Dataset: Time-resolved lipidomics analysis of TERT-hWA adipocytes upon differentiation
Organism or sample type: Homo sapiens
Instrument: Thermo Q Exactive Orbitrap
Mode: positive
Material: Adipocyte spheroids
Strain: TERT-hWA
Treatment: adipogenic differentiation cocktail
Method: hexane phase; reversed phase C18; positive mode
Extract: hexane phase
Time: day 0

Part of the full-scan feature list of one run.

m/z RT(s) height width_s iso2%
428.7006 78 2.2e4 24 -
488.6565 78 2.1e4 21 -
306.2643 80 1.6e5 11 -
328.2486 80 1.3e5 13 -
340.7938 80 1.2e5 53 -
325.2012 80 1.1e5 32 -
344.1051 80 1.1e5 13 -
251.1283 80 8.9e4 11 -
414.2857 80 7.6e4 19 -
290.7937 80 3.9e4 64 -
587.3677 80 3.6e4 19 -
482.7255 80 3.5e4 75 -
334.2954 80 2.6e4 16 -
420.2602 80 2.5e4 29 -
292.1506 80 2.4e4 16 -
368.2801 83 2.0e5 11 -
299.1759 83 7.1e4 13 -
352.2852 83 6.3e4 13 -
521.3282 83 5.2e4 13 -
543.3415 83 5.2e4 16 -
364.3060 83 4.7e4 21 -
273.8615 83 4.6e4 91 -
790.5896 83 3.1e4 13 -
307.2270 83 3.1e4 11 -
565.8560 83 2.6e4 11 -
382.7677 83 2.5e4 48 -
304.3003 86 2.1e5 11 -
370.2020 86 1.6e5 16 -
325.1439 86 1.2e5 11 -
334.2229 86 1.1e5 13 -
285.1851 86 5.4e4 19 -
499.3149 86 4.7e4 13 -
424.7665 86 3.5e4 124 -
348.7526 86 3.0e4 48 -
434.6917 86 2.8e4 19 -
416.3017 86 2.6e4 18 -
315.2728 86 2.1e4 19 -
326.8055 86 2.0e4 13 -
266.2120 88 2.2e5 8 -
498.3951 88 2.2e5 11 -
287.2004 88 5.3e4 40 -
477.3013 88 5.1e4 11 -
332.2587 88 3.5e4 11 -
374.7662 88 2.8e4 72 -
432.7253 88 2.2e4 21 -
540.6847 88 2.2e4 51 -
466.7404 88 2.0e4 21 -
281.8430 88 1.8e4 19 -
365.1365 91 1.6e5 11 -
350.2694 91 1.3e5 11 -
378.3008 91 1.3e5 11 -
308.2225 91 1.2e5 11 -
299.1621 91 1.1e5 11 -
364.2852 91 1.1e5 11 -
408.7812 91 4.4e4 161 -
406.7844 91 4.4e4 174 -
293.2109 91 4.3e4 62 -
848.5172 91 4.2e4 11 -
302.1545 91 4.2e4 11 -
324.8086 91 3.2e4 100 -
804.4909 91 3.1e4 11 -
390.3226 91 2.4e4 21 -
290.1351 91 2.3e4 35 -
354.2280 94 1.6e5 11 -
337.2014 94 1.6e5 11 -
290.2846 94 6.7e4 11 -
284.8380 94 2.9e4 89 -
267.9179 94 2.6e4 64 -
352.7844 94 2.0e4 29 -
266.8499 94 1.9e4 40 -
265.2166 96 2.0e5 13 -
378.3218 96 1.2e5 8 -
310.2744 96 1.1e5 13 -
289.1778 96 9.1e4 11 -
286.2745 96 8.2e4 21 -
258.2432 96 3.4e4 89 -
313.2851 96 2.9e4 13 -
428.3014 96 2.8e4 32 -
410.7821 96 1.8e4 21 -
251.2008 99 1.4e5 13 -
358.2203 99 1.4e5 13 -
313.1626 99 1.3e5 11 -
364.8107 99 9.9e4 187 -
305.2474 99 3.3e4 18 -
264.8528 99 2.3e4 38 -
573.4093 99 2.1e4 11 -
326.8233 99 2.1e4 40 -
323.1896 99 2.0e4 19 -
372.2173 102 2.0e5 11 -
386.2331 102 1.4e5 11 -
262.8883 102 1.3e5 196 -
551.3962 102 4.2e4 13 -
392.7962 102 3.6e4 139 -
390.7992 102 3.4e4 108 -
426.8019 102 3.2e4 126 -
300.8224 102 2.7e4 73 -
262.2533 102 2.7e4 166 -
286.8342 102 2.6e4 56 -
267.2321 102 2.5e4 18 -
529.3830 104 7.4e4 13 -
290.2330 104 4.4e4 14 -
460.7838 104 3.3e4 19 -
322.8116 104 2.5e4 67 -
375.0669 104 2.3e4 27 -
261.2218 104 2.2e4 21 -
485.3567 107 1.5e5 16 -
507.3699 107 1.2e5 16 -
278.8937 107 6.7e4 147 -
404.8202 107 4.9e4 169 -
262.1807 107 3.0e4 16 -
416.2666 107 2.9e4 14 -
404.8394 107 2.5e4 97 -
368.2927 110 1.3e5 14 -
269.2101 110 1.2e5 43 -
340.2614 110 8.3e4 11 -
908.6518 110 5.1e4 14 -
289.2165 110 4.6e4 27 -
339.2531 110 4.1e4 24 -
366.8073 110 3.9e4 169 -
332.2587 110 3.4e4 11 -
430.3173 110 3.3e4 32 -
334.2745 110 2.6e4 19 -
491.3749 110 2.5e4 11 -
330.2281 110 2.4e4 24 -
285.9642 110 2.3e4 49 -
254.1836 110 2.0e4 14 -
342.1681 113 2.2e5 11 -
265.1440 113 1.5e5 11 -
310.2017 113 1.4e5 11 -
352.2487 113 1.3e5 14 -
864.6265 113 1.1e5 16 -
366.2644 113 7.5e4 16 -
380.2800 113 7.1e4 16 -
338.2324 113 6.0e4 22 -
346.8805 113 5.3e4 137 -
484.3852 113 5.1e4 11 -
366.2276 113 5.1e4 16 -
746.5268 113 4.5e4 16 -
528.4121 113 4.5e4 14 -
342.8288 113 3.3e4 132 -
532.3854 113 3.2e4 16 -
257.2115 113 3.0e4 16 -
268.8647 113 2.5e4 51 -
313.2741 113 2.4e4 30 -
300.2901 115 2.1e5 27 -
281.1731 115 1.8e5 11 -
820.6004 115 1.7e5 16 -
255.2322 115 1.7e5 22 -
444.3097 115 1.2e5 14 -
276.2174 115 9.9e4 11 -
399.1787 115 9.7e4 11 -
658.4748 115 7.8e4 16 -
392.2651 115 6.2e4 14 -
702.5012 115 5.3e4 22 -
400.1679 115 5.2e4 8 -
440.3592 115 4.6e4 19 -
310.8512 115 2.9e4 110 -
432.2813 115 2.3e4 22 -
614.4484 118 9.6e4 16 -
397.3041 118 7.8e4 14 -
336.1956 118 5.6e4 11 -
396.3328 118 4.7e4 19 -
305.2096 118 3.5e4 40 -
488.3590 118 3.5e4 16 -
382.8376 118 3.4e4 132 -
280.8905 118 2.6e4 94 -
386.2907 121 1.2e5 14 -
275.2374 121 4.6e4 16 -
352.8245 121 2.9e4 102 -
570.4224 123 1.4e5 19 -
277.2165 123 1.3e5 11 -
352.3063 123 9.6e4 27 -
372.3111 123 4.9e4 33 -
338.3056 123 4.7e4 46 -
573.3592 123 4.0e4 14 -
335.2791 123 3.6e4 24 -
526.3961 126 1.9e5 22 -
394.2594 126 5.7e4 14 -
400.3064 126 5.3e4 22 -
766.5321 126 4.7e4 11 -
370.1294 126 4.5e4 44 -
444.3326 126 4.2e4 22 -
322.2955 129 1.2e5 49 -
722.5057 129 9.0e4 13 -
309.2836 129 4.5e4 33 -
391.1079 129 2.8e4 22 -
292.2566 129 2.6e4 16 -
267.2321 129 2.6e4 89 -
360.2385 129 2.1e4 30 -
678.4796 131 1.6e5 19 -
264.2537 131 1.6e5 35 -
312.2535 131 1.5e5 14 -
390.2855 131 1.4e5 13 -
434.1704 131 1.3e5 27 20
332.3314 131 8.6e4 19 -
362.2541 131 7.9e4 13 -
367.2096 131 7.3e4 13 -
284.2223 131 5.7e4 14 -
279.2322 131 5.6e4 238 -
466.3748 131 4.1e4 19 -
